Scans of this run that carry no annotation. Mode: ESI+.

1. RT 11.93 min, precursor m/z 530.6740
peak 226.9504 999 | peak 158.9619 364 | peak 528.5459 311
peak 226.8618 263 | peak 226.1910 255 | peak 361.1460 243
peak 215.1278 222 | peak 219.0625 222 | peak 216.9265 206
peak 160.9671 194 | peak 527.4147 194 | peak 528.2897 190
peak 298.2266 186 | peak 443.3733 182 | peak 394.8860 178
peak 498.9077 174 | peak 230.9231 170 | peak 254.2797 170

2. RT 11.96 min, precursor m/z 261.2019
peak 259.0848 999 | peak 259.3006 916 | peak 44.9752 832
peak 172.1706 770

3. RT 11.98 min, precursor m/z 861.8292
peak 583.4423 999 | peak 582.4347 569 | peak 584.4443 296
peak 551.4080 221 | peak 568.4086 143 | peak 463.3264 94
peak 227.0098 91 | peak 431.0211 88 | peak 536.3698 85
peak 535.3735 76 | peak 587.3848 65 | peak 517.3570 65
peak 569.4151 61 | peak 585.4460 60 | peak 830.7972 60
peak 567.4108 56 | peak 846.7852 51 | peak 859.7681 44

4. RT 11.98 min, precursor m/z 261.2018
peak 86.1422 999 | peak 141.5800 893 | peak 186.3356 871
peak 258.3448 850 | peak 259.3372 787 | peak 71.6246 765
peak 259.1865 744

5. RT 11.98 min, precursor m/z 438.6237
peak 371.2512 999 | peak 406.8275 583 | peak 435.0174 437
peak 269.0250 427 | peak 371.2911 427 | peak 436.3093 427
peak 179.1473 406 | peak 309.2195 375 | peak 380.2568 375
peak 159.0051 364 | peak 372.2581 364

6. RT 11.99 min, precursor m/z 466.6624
peak 159.0126 999 | peak 227.0042 999 | peak 464.4088 872
peak 431.0003 829 | peak 433.3586 829 | peak 463.8943 829
peak 178.1365 808 | peak 399.2920 765 | peak 405.4398 765

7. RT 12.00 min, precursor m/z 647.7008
peak 263.2287 999 | peak 235.1917 191 | peak 264.2326 174
peak 319.3083 161 | peak 320.3137 139 | peak 321.3238 130
peak 265.2375 64 | peak 222.2139 55 | peak 601.6664 51
peak 322.3247 42 | peak 236.1940 41 | peak 123.0729 35
peak 194.1782 33 | peak 645.7391 31 | peak 503.5699 31
peak 251.2256 30 | peak 221.2070 29 | peak 431.0295 28

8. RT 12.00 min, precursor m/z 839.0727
peak 227.0083 999 | peak 567.0337 364 | peak 431.0296 312
peak 703.0449 247 | peak 635.0408 216 | peak 159.0036 177
peak 499.0283 143 | peak 295.0106 142 | peak 363.0167 133
peak 228.0117 129 | peak 583.4012 124 | peak 503.3734 116
peak 771.0648 102 | peak 364.0298 101 | peak 835.8000 98
peak 343.3196 91 | peak 559.3769 91 | peak 91.0099 86

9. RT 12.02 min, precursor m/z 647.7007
peak 263.2297 999 | peak 235.1919 232 | peak 264.2326 202
peak 321.3240 94 | peak 319.3069 93 | peak 320.3102 77
peak 601.6743 37 | peak 236.1959 36 | peak 304.3564 36
peak 227.0078 34 | peak 322.3314 34 | peak 363.0267 34
peak 222.2132 29 | peak 110.0624 27 | peak 242.9856 26
peak 602.6772 26 | peak 503.5742 25 | peak 265.2346 24

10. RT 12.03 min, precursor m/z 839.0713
peak 227.0087 999 | peak 567.0399 322 | peak 159.0068 239
peak 363.0202 213 | peak 703.0403 202 | peak 559.3892 158
peak 431.0265 151 | peak 635.0444 150 | peak 295.0110 105
peak 365.0422 82 | peak 704.0458 73 | peak 538.0320 71
peak 561.4069 71 | peak 364.0294 69 | peak 365.0156 65
peak 236.2316 64 | peak 226.8653 61 | peak 229.0245 61

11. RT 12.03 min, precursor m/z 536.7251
peak 536.7177 999 | peak 534.7092 126 | peak 448.8807 97
peak 493.4013 97 | peak 504.9666 92 | peak 492.6925 88
peak 266.0279 85 | peak 183.1555 81 | peak 521.7266 81
peak 533.4620 81 | peak 269.0339 79 | peak 134.1182 77
peak 520.7179 77 | peak 338.3719 76 | peak 347.4265 74
peak 447.3640 74 | peak 533.9575 74 | peak 370.8984 72

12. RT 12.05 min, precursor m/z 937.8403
peak 659.6287 999 | peak 537.5052 482 | peak 227.0686 311
peak 660.6323 305 | peak 934.0883 234 | peak 538.5103 195
peak 613.5604 195 | peak 935.0889 185 | peak 629.5636 125
peak 566.5394 121 | peak 581.5223 119 | peak 614.5670 116
peak 661.6349 110 | peak 703.2428 109 | peak 570.5151 102
peak 635.1973 98 | peak 595.5916 96 | peak 567.1813 93

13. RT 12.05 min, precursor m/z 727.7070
peak 685.7974 999 | peak 227.0732 419 | peak 321.0304 404
peak 687.7986 347 | peak 723.8569 341 | peak 686.8006 326
peak 119.1510 279 | peak 591.2839 269 | peak 159.0472 248
peak 235.2539 238 | peak 395.1492 233 | peak 657.6937 233
peak 699.3537 233 | peak 615.0353 228 | peak 683.9639 228
peak 724.9391 223 | peak 491.1271 217 | peak 204.1878 207

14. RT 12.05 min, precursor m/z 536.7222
peak 494.7872 999 | peak 266.0935 932 | peak 503.1672 864
peak 534.8408 715 | peak 508.8221 675 | peak 216.0975 607
peak 272.8382 607 | peak 154.1778 581 | peak 419.3680 581
peak 473.1519 581 | peak 482.7687 554 | peak 535.1042 540
peak 265.1246 527 | peak 533.6411 527 | peak 506.8295 513
peak 227.0750 500 | peak 380.1134 500 | peak 492.8032 486

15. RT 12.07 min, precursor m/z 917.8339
peak 915.8344 999 | peak 579.4090 931 | peak 639.4470 929
peak 607.4095 899 | peak 580.4155 707 | peak 552.4106 694
peak 591.4148 627 | peak 565.3857 614 | peak 640.4525 551
peak 637.4662 479 | peak 553.4142 453 | peak 606.4032 451
peak 577.4319 435 | peak 608.4120 412 | peak 521.3983 411
peak 503.3698 375 | peak 638.4681 363 | peak 531.3726 325

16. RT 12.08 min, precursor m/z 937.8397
peak 659.4555 999 | peak 537.3644 458 | peak 933.8422 433
peak 660.4581 375 | peak 227.0102 307 | peak 538.3642 271
peak 613.4022 256 | peak 934.8473 208 | peak 655.4742 175
peak 594.4352 134 | peak 635.0394 127 | peak 567.4007 118
peak 503.3787 108 | peak 615.4204 107 | peak 431.0163 97
peak 582.3757 96 | peak 567.0431 91 | peak 608.4032 90

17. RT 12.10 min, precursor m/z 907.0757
peak 227.0089 999 | peak 703.0347 420 | peak 363.0182 349
peak 635.0430 311 | peak 431.0244 306 | peak 295.0104 286
peak 499.0286 238 | peak 902.8260 180 | peak 567.0292 169
peak 494.6826 160 | peak 903.8094 155 | peak 904.8112 149
peak 771.0591 135 | peak 365.0220 131 | peak 379.3463 131
peak 225.9482 129 | peak 903.7649 127 | peak 298.0816 124

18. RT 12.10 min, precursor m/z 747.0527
peak 709.5634 999 | peak 710.5682 384 | peak 711.5624 188
peak 693.5271 79 | peak 227.0103 39 | peak 744.9283 33
peak 694.5317 30 | peak 712.5698 28 | peak 653.4843 25
peak 695.5214 22 | peak 745.0225 22 | peak 494.6811 21

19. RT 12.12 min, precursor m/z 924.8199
peak 537.5026 999 | peak 922.4915 676 | peak 645.6041 554
peak 607.5644 366 | peak 646.5975 358 | peak 613.5685 281
peak 503.5075 222 | peak 625.5392 212 | peak 538.5073 190
peak 885.9986 188 | peak 614.5615 183 | peak 627.5475 183
peak 159.0449 172 | peak 653.6379 161 | peak 626.5574 146
peak 923.0069 146 | peak 593.5905 142 | peak 227.0724 140

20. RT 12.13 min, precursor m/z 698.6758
peak 227.0690 999 | peak 431.1353 721 | peak 567.1805 404
peak 363.1182 384 | peak 159.0451 329 | peak 499.1629 326
peak 295.0864 189 | peak 635.2087 189 | peak 696.0029 186
peak 228.0747 129 | peak 260.0608 124 | peak 694.7976 122
peak 283.2930 120 | peak 389.0599 111 | peak 311.0335 109
peak 349.4082 109 | peak 527.8588 107 | peak 664.7878 107

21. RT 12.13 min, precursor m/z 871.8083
peak 597.6161 999 | peak 227.0682 759 | peak 596.6100 755
peak 431.1398 383 | peak 567.1887 322 | peak 593.5848 291
peak 551.5570 274 | peak 594.5921 269 | peak 598.6227 210
peak 592.5798 195 | peak 582.5826 171 | peak 159.0458 166
peak 295.0880 166 | peak 533.5314 161 | peak 499.1594 156
peak 703.2281 156 | peak 536.5351 149 | peak 363.1126 147

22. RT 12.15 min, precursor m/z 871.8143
peak 227.0105 999 | peak 597.4609 905 | peak 593.4276 410
peak 596.4525 400 | peak 431.0240 333 | peak 592.4176 271
peak 499.0325 256 | peak 534.3925 249 | peak 567.0335 216
peak 422.9879 201 | peak 594.4343 199 | peak 598.9805 182
peak 598.4643 180 | peak 432.0269 172 | peak 581.4160 172
peak 549.4048 170 | peak 533.3921 165 | peak 519.3747 163

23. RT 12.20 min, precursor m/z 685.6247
peak 683.6145 999 | peak 227.0094 551 | peak 533.0453 393
peak 182.1489 331 | peak 280.0420 331 | peak 122.1255 317
peak 556.4831 310 | peak 645.2032 303 | peak 628.1050 296
peak 683.8141 296 | peak 342.1003 289 | peak 682.6908 289
peak 682.7998 289 | peak 608.6020 282 | peak 682.8857 282
peak 159.0069 276 | peak 481.0381 276 | peak 600.9328 276

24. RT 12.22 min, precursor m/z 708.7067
peak 495.2655 999 | peak 551.3297 613 | peak 663.4534 443
peak 439.2037 286 | peak 664.4536 270 | peak 496.2670 251
peak 440.2028 116 | peak 552.3286 101 | peak 497.2662 84
peak 665.4500 82 | peak 607.3873 74 | peak 363.1995 63
peak 430.9098 55 | peak 671.4599 48 | peak 226.9508 44
peak 371.1628 44 | peak 362.9359 37 | peak 553.3301 37

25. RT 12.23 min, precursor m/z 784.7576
peak 122.0950 999 | peak 685.4290 312 | peak 123.0950 227
peak 686.4357 199 | peak 226.9510 159 | peak 124.0888 157
peak 107.0681 104 | peak 362.9187 84 | peak 495.2691 81
peak 430.9160 80 | peak 687.4435 78 | peak 120.0989 67
peak 570.3897 65 | peak 447.8987 60 | peak 50.9904 57
peak 126.1127 56 | peak 122.0410 51 | peak 174.9499 51

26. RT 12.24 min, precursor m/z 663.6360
peak 495.2636 999 | peak 607.3926 819 | peak 439.2021 644
peak 226.9507 603 | peak 608.4012 521 | peak 661.4501 334
peak 383.1346 321 | peak 496.2671 312 | peak 551.3284 282
peak 440.2012 280 | peak 362.9282 269 | peak 158.9617 203
peak 430.9144 200 | peak 609.3984 168 | peak 552.3391 157
peak 497.2700 137 | peak 661.3743 137 | peak 183.0104 118

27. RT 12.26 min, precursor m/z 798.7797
peak 136.1102 999 | peak 226.9483 311 | peak 137.1131 181
peak 685.4349 156 | peak 133.0727 118 | peak 686.4353 115
peak 263.1233 112 | peak 134.1185 99 | peak 795.4984 95
peak 138.0938 87 | peak 363.9583 82 | peak 140.0512 73
peak 388.8523 71 | peak 291.1903 70 | peak 395.8802 70
peak 362.9307 69 | peak 463.7747 66 | peak 777.7808 66

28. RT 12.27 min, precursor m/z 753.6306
peak 685.4352 999 | peak 711.3760 416 | peak 686.4362 398
peak 710.3837 233 | peak 687.4420 215 | peak 709.3799 197
peak 712.3821 112 | peak 672.0887 52 | peak 693.3380 47
peak 616.5943 46 | peak 243.9446 43 | peak 688.4369 43
peak 751.5350 41 | peak 498.8999 40 | peak 94.0640 38
peak 123.0410 38 | peak 327.2299 38 | peak 401.9410 37

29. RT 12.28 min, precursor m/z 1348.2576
peak 685.4361 999 | peak 686.4376 367 | peak 226.9497 161
peak 687.4459 146 | peak 430.9107 81 | peak 688.4615 77
peak 566.8836 73 | peak 362.9149 60 | peak 1336.4993 60
peak 616.5301 53 | peak 686.5919 53 | peak 968.7104 53
peak 498.9037 51 | peak 487.1032 50 | peak 218.9186 49
peak 688.0143 49 | peak 901.8404 49 | peak 148.9849 47

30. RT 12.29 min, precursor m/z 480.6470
peak 256.2640 999 | peak 172.1680 403 | peak 200.1932 373
peak 410.9826 350 | peak 229.2284 335 | peak 106.9546 328
peak 116.1024 328 | peak 441.2933 321 | peak 442.2785 321
peak 430.9212 313 | peak 477.3446 306 | peak 242.2840 298
peak 297.2930 298 | peak 209.0308 276 | peak 242.8513 276
peak 371.1620 276

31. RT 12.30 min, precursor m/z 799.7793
peak 136.1108 999 | peak 226.9505 407 | peak 430.9107 269
peak 362.9265 199 | peak 137.1107 166 | peak 685.4327 158
peak 498.9012 150 | peak 138.1036 119 | peak 354.9258 119
peak 158.9633 109 | peak 363.9308 109 | peak 736.5355 107
peak 778.5116 105 | peak 256.9680 101 | peak 133.0762 95
peak 496.2666 95 | peak 665.4900 92 | peak 431.9132 90

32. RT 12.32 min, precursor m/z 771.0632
peak 227.0068 999 | peak 499.0326 458 | peak 567.0315 419
peak 363.0175 387 | peak 159.0020 372 | peak 431.0226 302
peak 108.1082 245 | peak 635.0425 227 | peak 568.0417 110
peak 703.0497 100 | peak 701.5859 85 | peak 228.0183 79
peak 108.0699 73 | peak 294.2823 70 | peak 476.5341 70
peak 495.3802 68 | peak 255.2161 67 | peak 109.1100 64

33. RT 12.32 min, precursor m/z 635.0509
peak 363.0179 999 | peak 227.0075 693 | peak 159.0014 431
peak 431.0231 404 | peak 295.0172 332 | peak 499.0245 166
peak 432.0262 131 | peak 431.0952 119 | peak 364.0367 115
peak 433.0452 115 | peak 484.6622 100 | peak 483.6526 94
peak 229.1297 90 | peak 437.3157 90 | peak 343.7912 88
peak 496.9633 88 | peak 632.6105 88 | peak 492.6779 86

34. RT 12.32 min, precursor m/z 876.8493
peak 217.1612 999 | peak 873.8093 402 | peak 594.4324 396
peak 597.4574 357 | peak 581.4117 354 | peak 534.3925 345
peak 872.8023 345 | peak 227.0107 338 | peak 499.0418 332
peak 596.4536 297 | peak 582.4185 287 | peak 593.4294 271
peak 551.4065 227 | peak 874.8077 223 | peak 311.2665 220
peak 431.0118 217 | peak 598.4629 214 | peak 874.9315 201

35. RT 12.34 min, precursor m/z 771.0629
peak 227.0089 999 | peak 431.0240 723 | peak 499.0291 672
peak 567.0358 590 | peak 363.0200 472 | peak 159.0028 274
peak 635.0412 236 | peak 703.0376 142 | peak 500.0290 140
peak 432.0272 119 | peak 228.0099 104 | peak 108.1085 101
peak 295.0164 87 | peak 569.0372 75 | peak 441.3716 66
peak 501.0290 62 | peak 636.9947 60 | peak 636.0514 58

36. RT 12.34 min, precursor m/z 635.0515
peak 227.0101 999 | peak 431.0234 598 | peak 159.0041 566
peak 363.0197 553 | peak 499.0291 154 | peak 364.0172 122
peak 569.4566 112 | peak 551.9713 87 | peak 633.4634 87
peak 568.6000 80 | peak 293.0451 79 | peak 429.2842 75
peak 295.0178 74 | peak 567.0319 74 | peak 421.4691 72
peak 591.4572 72 | peak 631.7084 70 | peak 228.0050 68

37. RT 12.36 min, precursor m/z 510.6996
peak 508.5452 999 | peak 284.2934 62 | peak 226.9501 61
peak 282.3120 49 | peak 507.7993 46 | peak 283.3178 41
peak 469.5224 40 | peak 492.5417 40 | peak 258.2752 39
peak 440.1544 34 | peak 218.9218 32 | peak 269.3117 30
peak 308.8882 30 | peak 453.7998 29 | peak 488.1584 29
peak 268.3101 29 | peak 285.8232 28 | peak 507.4170 28

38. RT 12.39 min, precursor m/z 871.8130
peak 593.2755 999 | peak 592.2657 676 | peak 594.2775 357
peak 533.2547 321 | peak 226.9487 209 | peak 869.6564 141
peak 566.8858 123 | peak 534.2551 121 | peak 362.9325 119
peak 430.9169 99 | peak 595.2813 93 | peak 498.9012 91
peak 158.9611 78 | peak 581.2817 66 | peak 596.2920 60
peak 597.3060 60 | peak 702.8688 53 | peak 634.8662 50

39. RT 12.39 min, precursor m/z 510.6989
peak 508.5433 999 | peak 282.3184 223 | peak 256.2578 216
peak 258.2768 121 | peak 492.5550 117 | peak 284.2938 92
peak 255.2847 80 | peak 493.5515 80 | peak 254.2845 77
peak 475.3103 64 | peak 139.1089 60 | peak 238.2479 56
peak 257.2658 56 | peak 158.9621 54 | peak 508.2969 53
peak 441.3291 52 | peak 264.9153 50 | peak 324.3611 50

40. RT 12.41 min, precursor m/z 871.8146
peak 593.2758 999 | peak 592.2687 519 | peak 226.9500 505
peak 594.2790 448 | peak 533.2546 368 | peak 430.9112 201
peak 595.2819 152 | peak 566.8917 109 | peak 535.2546 94
peak 534.2568 88 | peak 158.9616 80 | peak 597.3021 77
peak 362.9237 73 | peak 549.2701 57 | peak 227.9532 54
peak 228.9517 54 | peak 634.8748 52 | peak 532.2521 50

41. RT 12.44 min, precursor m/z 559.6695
peak 354.8961 999 | peak 557.4901 864 | peak 158.9619 826
peak 216.9208 740 | peak 439.1492 654 | peak 283.3495 629
peak 557.3116 592 | peak 426.1406 568 | peak 539.2706 555
peak 285.1309 530 | peak 352.8871 530 | peak 557.5480 518
peak 345.1695 506 | peak 397.0735 506 | peak 556.5367 506
peak 338.8656 481 | peak 425.1348 481 | peak 391.1361 456

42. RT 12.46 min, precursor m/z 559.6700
peak 226.9549 999 | peak 362.9283 711 | peak 355.1072 500
peak 305.1924 490 | peak 408.4266 452 | peak 366.8955 442
peak 557.4558 432 | peak 282.3287 423 | peak 284.9158 423
peak 354.8935 423 | peak 294.9299 413 | peak 308.3116 413
peak 490.9501 413 | peak 543.4513 413 | peak 216.9215 403
peak 556.3517 403 | peak 556.5554 403 | peak 557.8047 403

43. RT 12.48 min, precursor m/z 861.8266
peak 583.2897 999 | peak 582.2796 533 | peak 584.2935 313
peak 226.9514 137 | peak 535.2299 136 | peak 567.2590 120
peak 585.2939 111 | peak 536.2389 84 | peak 568.2662 77
peak 551.2677 72 | peak 859.5329 66 | peak 537.2476 63
peak 829.5558 59 | peak 552.2673 56 | peak 509.2447 51
peak 553.2678 47 | peak 497.2516 44 | peak 158.9626 43

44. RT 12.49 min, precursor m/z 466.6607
peak 226.9485 999 | peak 242.2820 493 | peak 464.2812 473
peak 339.0999 360 | peak 464.3541 353 | peak 282.3152 306
peak 231.1387 300 | peak 265.9668 300 | peak 416.7407 300
peak 215.2571 293 | peak 129.9857 280 | peak 227.9507 233
peak 357.2440 233 | peak 463.7711 233 | peak 158.9644 200
peak 464.7083 180

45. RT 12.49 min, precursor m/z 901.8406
peak 226.9515 999 | peak 591.2592 434 | peak 869.5635 380
peak 634.8735 243 | peak 770.8544 223 | peak 702.8571 189
peak 430.9128 184 | peak 362.9252 177 | peak 498.9117 138
peak 363.9246 135 | peak 870.5588 133 | peak 533.2430 124
peak 485.2305 123 | peak 593.2665 119 | peak 564.2686 117
peak 899.7966 112 | peak 559.2301 111 | peak 563.2668 111

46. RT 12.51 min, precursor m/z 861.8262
peak 861.8278 999 | peak 583.4510 540 | peak 584.4562 207
peak 582.4424 194 | peak 567.4179 87 | peak 585.4542 61
peak 859.7769 60 | peak 536.3795 51 | peak 568.4174 50
peak 431.0268 37 | peak 227.0109 34 | peak 551.4152 34
peak 535.3815 33 | peak 552.4133 32 | peak 587.3951 31
peak 519.3827 28 | peak 517.3775 26 | peak 553.4377 22

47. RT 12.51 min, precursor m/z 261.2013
peak 261.2017 999 | peak 259.1997 115 | peak 181.0309 75
peak 191.0328 66 | peak 194.2203 56 | peak 259.0970 46

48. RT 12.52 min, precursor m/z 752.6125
peak 709.5762 999 | peak 711.5812 653 | peak 710.5726 580
peak 693.5383 295 | peak 227.0101 244 | peak 712.5706 231
peak 748.7275 225 | peak 749.7345 200 | peak 653.4904 168
peak 159.0048 165 | peak 192.9742 165 | peak 227.0930 165
peak 302.3138 162 | peak 266.0482 149 | peak 363.0142 146
peak 683.6310 146 | peak 388.9544 143 | peak 711.6765 143

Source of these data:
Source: Cyanobacteria
MS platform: maXis
Preparation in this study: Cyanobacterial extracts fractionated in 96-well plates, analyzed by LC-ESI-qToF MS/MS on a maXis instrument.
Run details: method: LC-ESI-qToF MS/MS, maXis
Dataset: Cyanobacteria
